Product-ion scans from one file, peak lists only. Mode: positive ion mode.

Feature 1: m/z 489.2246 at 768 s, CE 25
489.2243 | 4
313.1918 | 100
313.0691 | 4

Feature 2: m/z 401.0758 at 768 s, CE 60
335.7495 | 3
290.9693 | 3
264.0887 | 3
243.0538 | 21
225.0434 | 28
217.0748 | 10
215.0593 | 23
207.0329 | 5
201.0429 | 3
199.0643 | 64
197.0486 | 100
183.0330 | 6
181.0538 | 46
179.0381 | 43
146.9969 | 3
119.0853 | 3
93.0699 | 4
91.0545 | 3
79.0543 | 3
78.0467 | 3
67.0542 | 3
56.9650 | 17

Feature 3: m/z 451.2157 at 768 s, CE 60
451.2160 | 3
393.2395 | 3
393.2095 | 100
178.2283 | 4
105.0697 | 2
56.9648 | 2

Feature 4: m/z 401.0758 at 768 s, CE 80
249.0807 | 2
215.0592 | 23
213.0439 | 4
199.0641 | 8
197.0486 | 100
195.0329 | 6
190.0430 | 2
183.0329 | 6
181.0537 | 7
179.0381 | 35
177.0223 | 4
169.0172 | 2
158.8358 | 2
146.9963 | 2
128.9860 | 3
119.0854 | 2
117.0696 | 3
105.0699 | 5
91.0541 | 5
79.0541 | 4
56.9649 | 37
55.0542 | 2

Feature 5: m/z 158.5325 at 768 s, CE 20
153.9548 | 2
150.0538 | 3
150.0062 | 39
146.9602 | 2
131.9958 | 8
128.9499 | 6
122.0309 | 10
121.0276 | 100
117.9588 | 3
113.9856 | 8
113.0590 | 3
99.0437 | 2
97.9909 | 3
95.0853 | 6
81.0698 | 3
76.9330 | 2
72.9597 | 3
72.0445 | 4
71.0492 | 4
65.0387 | 3
56.9652 | 27
55.9348 | 6

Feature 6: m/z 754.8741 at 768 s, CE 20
734.1933 | 3
552.2861 | 3
551.2839 | 11
522.2703 | 4
521.2721 | 10
519.2602 | 3
454.2302 | 16
443.8842 | 3
425.2223 | 8
424.2197 | 38
419.7992 | 3
396.2248 | 3
367.1979 | 7
357.1777 | 6
301.1603 | 14
300.1558 | 100
282.1445 | 4
268.1296 | 9
254.1507 | 5
203.1034 | 15
155.0812 | 3
70.0654 | 28

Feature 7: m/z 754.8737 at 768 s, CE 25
596.1415 | 6
586.0620 | 7
554.8048 | 7
470.2216 | 7
464.8192 | 6
424.2200 | 27
372.7049 | 7
341.7635 | 6
301.1586 | 11
300.1563 | 100
280.3329 | 7
279.8102 | 6
268.1295 | 17
259.7545 | 6
253.8736 | 6
252.1351 | 10
223.9411 | 4
203.1031 | 15
202.1846 | 7
130.1077 | 4
70.0653 | 51
57.9894 | 4

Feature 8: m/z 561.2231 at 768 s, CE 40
457.7571 | 2
440.4614 | 2
435.7423 | 2
420.8634 | 2
387.1338 | 5
385.1908 | 8
325.9054 | 3
325.0610 | 2
324.8971 | 2
299.1183 | 3
285.1863 | 6
273.0658 | 4
255.9808 | 2
254.0708 | 3
249.0650 | 20
245.0706 | 3
239.1802 | 4
231.0545 | 100
220.1768 | 2
213.0438 | 22
201.8015 | 2
178.2272 | 5

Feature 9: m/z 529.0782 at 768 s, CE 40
484.6812 | 5
405.0325 | 6
381.0284 | 45
371.0457 | 6
365.0336 | 9
357.0283 | 8
353.0336 | 44
339.0182 | 15
338.3385 | 3
329.9974 | 13
329.0339 | 52
312.9928 | 5
311.0232 | 100
286.2712 | 5
255.0650 | 8
233.0077 | 6
205.0135 | 18
187.0029 | 30
162.9918 | 7
144.9809 | 7
85.9181 | 5
79.9862 | 5

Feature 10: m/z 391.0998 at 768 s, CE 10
391.0994 | 100
373.0874 | 1
167.0333 | 1
149.0230 | 1

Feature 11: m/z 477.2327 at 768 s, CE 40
477.2315 | 100
475.5100 | 3
436.2652 | 4
435.0772 | 3
408.1834 | 2
399.4140 | 3
382.2436 | 3
358.1443 | 3
292.9560 | 3
283.2613 | 3
283.1084 | 4
280.6999 | 3
213.0911 | 3
198.2038 | 2
96.9765 | 2
90.0994 | 3
54.0561 | 2

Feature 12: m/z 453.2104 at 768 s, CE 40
453.2102 | 100
294.2770 | 6
282.0435 | 7
277.0962 | 7
233.0697 | 22
217.0614 | 3
210.9667 | 6
209.0038 | 7
207.0542 | 7
183.1110 | 7
163.0282 | 7
139.0390 | 17
133.0648 | 10
119.1545 | 4
116.0948 | 6
84.9533 | 7
53.0264 | 5

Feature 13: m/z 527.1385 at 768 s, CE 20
527.1397 | 61
448.9231 | 3
387.3210 | 3
352.8466 | 3
351.1075 | 100
299.3153 | 4
283.2816 | 3
231.1158 | 4
215.0210 | 2
183.8330 | 3
178.2251 | 14
177.0551 | 19
165.8493 | 3
129.8270 | 2
124.0640 | 3
68.0041 | 2
52.0785 | 2

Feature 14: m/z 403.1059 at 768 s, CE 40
270.0434 | 2
265.0376 | 2
261.0424 | 2
247.0268 | 100
245.0703 | 4
229.0161 | 20
211.0057 | 9

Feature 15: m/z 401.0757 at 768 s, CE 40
360.1153 | 10
316.8537 | 6
261.0645 | 22
243.0542 | 100
233.1677 | 7
225.1596 | 10
225.0432 | 46
217.0746 | 7
213.8256 | 6
201.8932 | 6
199.0641 | 27
193.8797 | 6
191.8130 | 6
181.0535 | 15
178.0318 | 6
112.8825 | 6
58.0104 | 3

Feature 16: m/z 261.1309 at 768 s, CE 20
261.1311 | 100

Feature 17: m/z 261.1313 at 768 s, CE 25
261.1310 | 100

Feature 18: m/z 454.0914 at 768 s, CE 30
350.0797 | 16
277.1762 | 22
277.1397 | 11
275.0468 | 14
273.0711 | 15
251.0472 | 14
248.0559 | 8
247.0523 | 100
227.0648 | 8
223.0521 | 58
220.0413 | 14
219.0571 | 12
209.0541 | 68
208.0411 | 12
194.0253 | 19
181.0591 | 9
181.0413 | 32
180.0097 | 7
166.0303 | 12
157.0589 | 12
152.0145 | 8
140.0145 | 32

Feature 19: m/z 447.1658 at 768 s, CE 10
447.1656 | 100
406.1042 | 12
405.1436 | 18
401.1111 | 2
387.1332 | 66
327.1119 | 2
141.1638 | 2
100.0689 | 1
85.1014 | 3
71.0856 | 2

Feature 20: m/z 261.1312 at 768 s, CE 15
261.1312 | 100

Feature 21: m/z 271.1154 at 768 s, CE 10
271.1154 | 100
253.1436 | 1
248.9004 | 2
247.8842 | 1
235.1333 | 1
230.8901 | 1
228.9135 | 1

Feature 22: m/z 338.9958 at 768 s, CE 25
310.9744 | 10
297.9692 | 2
292.9637 | 49
275.9563 | 5
274.9531 | 100
256.9425 | 33
248.9738 | 7
236.0229 | 4
231.0172 | 2
230.9633 | 6
218.0122 | 6
213.0068 | 27
194.9962 | 42
185.0117 | 4
176.9856 | 27
167.0011 | 4
164.0702 | 4
162.0545 | 4

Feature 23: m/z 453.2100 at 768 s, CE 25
453.2097 | 100
277.1411 | 1

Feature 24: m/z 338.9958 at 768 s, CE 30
310.9743 | 5
292.9637 | 31
275.9562 | 5
274.9531 | 100
256.9425 | 38
248.9739 | 10
236.0227 | 4
231.0173 | 5
230.9633 | 10
218.0121 | 5
217.0184 | 2
213.0068 | 50
195.9995 | 5
194.9962 | 100
185.0118 | 11
177.9889 | 4
176.9856 | 85
167.0012 | 12
164.0702 | 3
162.0545 | 6
148.9906 | 2
85.0279 | 4

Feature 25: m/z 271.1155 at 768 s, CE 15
271.1155 | 100
253.1437 | 1
248.9008 | 2
248.0293 | 1
247.8844 | 3
235.1331 | 1
230.8901 | 1
228.9137 | 3
225.0210 | 1
210.9029 | 1
208.1073 | 1

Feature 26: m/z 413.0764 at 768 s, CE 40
273.0649 | 21
255.0545 | 100
237.0439 | 34
229.0752 | 8
211.0645 | 27
193.0539 | 6

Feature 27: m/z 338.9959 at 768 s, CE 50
274.9532 | 2
256.9428 | 2
218.0122 | 3
213.0069 | 21
195.9997 | 4
194.9963 | 83
187.0276 | 8
185.0119 | 15
177.9891 | 5
176.9857 | 100
172.9426 | 2
169.0169 | 19
167.0013 | 20
151.0063 | 7
148.9906 | 4
134.0961 | 7
120.0804 | 2
118.0648 | 4
91.0538 | 4
85.0280 | 4
84.9593 | 3
56.9644 | 70

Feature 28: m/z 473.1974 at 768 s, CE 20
473.1972 | 100
297.1673 | 1

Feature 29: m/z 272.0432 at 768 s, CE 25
267.0377 | 6
250.0250 | 6
249.0272 | 59
248.9009 | 4
231.0544 | 18
231.0166 | 35
213.0437 | 7
213.0060 | 10
203.0217 | 5
192.9113 | 6
189.0059 | 7
185.0111 | 12
184.9858 | 6
178.9852 | 5
177.0059 | 22
174.9903 | 100
162.9902 | 6
160.9746 | 5
158.9954 | 51
156.9797 | 22
131.0004 | 7
116.9848 | 6

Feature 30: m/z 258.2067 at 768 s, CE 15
258.2068 | 100
253.0579 | 1
240.1962 | 5
235.0760 | 3
235.0473 | 7
235.0271 | 1
231.0543 | 1
217.0367 | 2

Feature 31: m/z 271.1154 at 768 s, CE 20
271.1154 | 100
248.9008 | 2
248.0294 | 1
247.8842 | 4
243.0315 | 1
228.9135 | 5
225.0208 | 2
217.1227 | 1
211.1330 | 1
210.9031 | 2
208.1072 | 1

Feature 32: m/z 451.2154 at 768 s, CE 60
451.2150 | 3
393.2095 | 100

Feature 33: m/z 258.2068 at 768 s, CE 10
258.2067 | 100
253.0578 | 1
240.1962 | 2
235.0757 | 3
235.0472 | 8
235.0271 | 1
217.0370 | 1

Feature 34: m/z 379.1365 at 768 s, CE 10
379.1363 | 100
333.9905 | 1
315.9795 | 3
297.9690 | 1
223.0532 | 1
215.1026 | 1
203.0677 | 1
187.0962 | 1
175.1113 | 1
169.0856 | 1

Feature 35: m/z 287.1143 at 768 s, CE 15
287.1142 | 100
243.0879 | 1

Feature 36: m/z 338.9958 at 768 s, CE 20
315.9795 | 5
315.8853 | 6
310.9743 | 29
299.0799 | 11
297.8745 | 3
297.0417 | 4
293.9669 | 5
292.9637 | 93
281.0693 | 4
275.9565 | 5
274.9531 | 100
271.9978 | 3
256.9424 | 22
253.0517 | 4
248.9737 | 5
236.0228 | 6
230.9632 | 4
218.0121 | 7
213.0066 | 11
194.9960 | 13
176.9853 | 6
164.0701 | 2

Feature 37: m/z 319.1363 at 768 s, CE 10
319.1362 | 100
295.9021 | 1
278.0448 | 2
240.0242 | 1
208.0425 | 1

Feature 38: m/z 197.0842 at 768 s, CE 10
197.0842 | 100
173.9418 | 1
154.0421 | 1

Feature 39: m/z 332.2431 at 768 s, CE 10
332.2431 | 100
255.1590 | 1
157.0855 | 1

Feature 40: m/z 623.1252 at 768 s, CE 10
623.1246 | 100
447.0927 | 15

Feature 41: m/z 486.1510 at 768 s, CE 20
486.1523 | 100
428.1475 | 1
384.1193 | 1
178.2266 | 1

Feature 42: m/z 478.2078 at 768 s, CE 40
213.0912 | 100

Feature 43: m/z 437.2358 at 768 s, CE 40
437.2357 | 100

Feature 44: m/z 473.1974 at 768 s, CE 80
235.0554 | 9
229.1050 | 12
207.0238 | 9
195.0605 | 16
193.0447 | 17
191.0291 | 17
185.0786 | 10
165.0499 | 14
162.9978 | 15
151.0343 | 54
149.0186 | 47
147.0031 | 23
131.0081 | 45
121.0236 | 18
119.0082 | 31
118.9717 | 79
107.0081 | 79
104.9925 | 39
103.9847 | 57
88.9975 | 14
83.0106 | 11
62.9819 | 100

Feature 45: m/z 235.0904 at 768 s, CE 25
235.0919 | 11
231.0320 | 5
217.1228 | 2
217.0655 | 2
213.0774 | 8
207.0549 | 13
205.0161 | 23
204.0721 | 18
191.0642 | 4
189.0439 | 9
182.0590 | 43
179.1070 | 9
179.0005 | 9
169.0512 | 3
163.0280 | 7
160.9899 | 2
160.0459 | 77
147.0380 | 58
138.0327 | 100
125.0249 | 5
89.0600 | 9
57.0700 | 2

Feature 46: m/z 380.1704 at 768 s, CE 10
380.1704 | 100
357.0066 | 1
338.9959 | 1
333.9903 | 5
316.9828 | 1
315.9797 | 11
297.9692 | 3
292.9636 | 1
205.0833 | 2
195.0648 | 2
187.0963 | 2
169.1050 | 2
169.0857 | 2
168.1016 | 27
99.0438 | 1

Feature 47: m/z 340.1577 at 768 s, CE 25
340.1576 | 48
299.0797 | 17
281.0694 | 6
275.9564 | 2
255.0901 | 5
233.0805 | 13
191.0697 | 21
164.0700 | 6
144.1012 | 4
138.0447 | 4
137.0412 | 100
130.0855 | 4
85.0274 | 3
60.0798 | 12

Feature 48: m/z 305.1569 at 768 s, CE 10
305.1571 | 100
283.0854 | 1
265.0238 | 2
264.9211 | 1
264.0541 | 1
263.9923 | 1
241.0135 | 1
238.0385 | 1
223.0026 | 1
120.0804 | 2

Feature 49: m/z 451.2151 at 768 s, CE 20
451.2152 | 100

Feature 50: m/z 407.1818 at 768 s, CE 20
407.1819 | 30
389.1467 | 3
292.1293 | 3
275.1030 | 7
242.0776 | 2
235.1076 | 3
231.1493 | 100
231.1130 | 8
231.1003 | 5
231.0628 | 3
176.0706 | 4
173.0556 | 3
132.0809 | 3
120.0807 | 2

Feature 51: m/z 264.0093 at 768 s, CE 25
264.0094 | 3
184.0525 | 100
167.0258 | 2
58.0652 | 2

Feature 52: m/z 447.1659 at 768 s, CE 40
327.1116 | 24
317.1274 | 8
311.1170 | 14
299.1170 | 100
289.1328 | 9
283.1225 | 28
281.1064 | 7
271.1222 | 74
265.1112 | 7
257.1067 | 16
253.1116 | 7
247.1219 | 13
239.0960 | 8
229.1115 | 54
211.1009 | 15
190.9863 | 10
170.9967 | 6
162.9916 | 6
158.9967 | 8
149.0234 | 7
144.9808 | 7
142.9386 | 9

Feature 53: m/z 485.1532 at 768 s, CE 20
485.1532 | 100
309.1792 | 2

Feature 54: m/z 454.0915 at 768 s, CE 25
350.0798 | 54
337.0484 | 11
305.0577 | 13
289.0627 | 15
280.0739 | 18
278.1378 | 10
277.1760 | 31
277.1391 | 18
277.1044 | 10
275.0473 | 28
273.0710 | 14
251.0471 | 24
247.0522 | 95
243.0424 | 10
223.0700 | 16
223.0521 | 76
209.0541 | 100
208.0411 | 13
194.0253 | 19
181.0413 | 17
157.0589 | 14
140.0145 | 32

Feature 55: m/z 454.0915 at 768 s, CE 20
394.0698 | 10
392.0906 | 18
379.0587 | 12
351.0838 | 10
350.0797 | 100
337.0485 | 11
326.0802 | 9
305.0582 | 19
289.0628 | 18
280.0739 | 21
277.1760 | 16
277.1390 | 16
277.1039 | 10
275.0473 | 25
251.0472 | 27
247.0522 | 49
243.0417 | 10
223.0697 | 27
223.0520 | 64
209.0541 | 87
194.0255 | 13
140.0146 | 18

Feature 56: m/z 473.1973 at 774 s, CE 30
473.1970 | 100
371.1654 | 1
297.1675 | 1

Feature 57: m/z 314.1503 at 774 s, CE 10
314.1498 | 100
308.8998 | 2
297.1526 | 1
296.1690 | 1
290.8890 | 1
273.0260 | 1
178.0318 | 1
130.0496 | 1

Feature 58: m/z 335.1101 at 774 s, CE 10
335.1098 | 100
316.9750 | 1
293.8984 | 1
237.0176 | 1
158.0890 | 1
157.0853 | 2
149.0226 | 1

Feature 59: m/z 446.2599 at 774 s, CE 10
432.2414 | 100
431.2383 | 4
414.2310 | 3
273.0759 | 4
103.0393 | 2

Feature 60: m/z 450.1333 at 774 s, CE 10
450.1343 | 100
411.2036 | 3
406.1442 | 8
351.4344 | 4
327.1664 | 4
310.0223 | 4
303.1635 | 3
303.0196 | 2
275.2570 | 4
271.1507 | 4
194.1989 | 4
177.9455 | 4
159.0661 | 4
144.8435 | 3
132.8393 | 3
90.9225 | 2
84.8774 | 2
82.0325 | 3
65.9588 | 3
54.0567 | 2
50.0503 | 2

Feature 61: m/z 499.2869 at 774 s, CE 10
499.2874 | 100
476.3723 | 1
462.4955 | 1
456.2813 | 15
453.2014 | 19
453.1072 | 1
439.2551 | 2
415.2542 | 2
343.3864 | 1
318.3014 | 1
281.7013 | 1
257.1798 | 1
235.7514 | 1
225.7826 | 1
158.8967 | 1
100.9609 | 1

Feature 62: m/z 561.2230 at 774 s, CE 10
561.2233 | 50
486.5255 | 2
389.0755 | 6
387.1327 | 14
385.1901 | 100
367.1936 | 2

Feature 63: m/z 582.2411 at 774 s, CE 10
582.2405 | 100
530.6848 | 3
510.0992 | 3
454.5384 | 2
417.1613 | 31
400.4114 | 3
399.1497 | 5
380.1818 | 5
364.7065 | 2
349.0184 | 3
331.3069 | 3
299.7055 | 3
287.7939 | 3
255.9245 | 2
237.8900 | 3
236.0518 | 3
178.2261 | 4
166.8155 | 3
163.2114 | 3
161.9043 | 2
136.9063 | 3
67.0642 | 3

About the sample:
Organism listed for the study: Homo sapiens
Study: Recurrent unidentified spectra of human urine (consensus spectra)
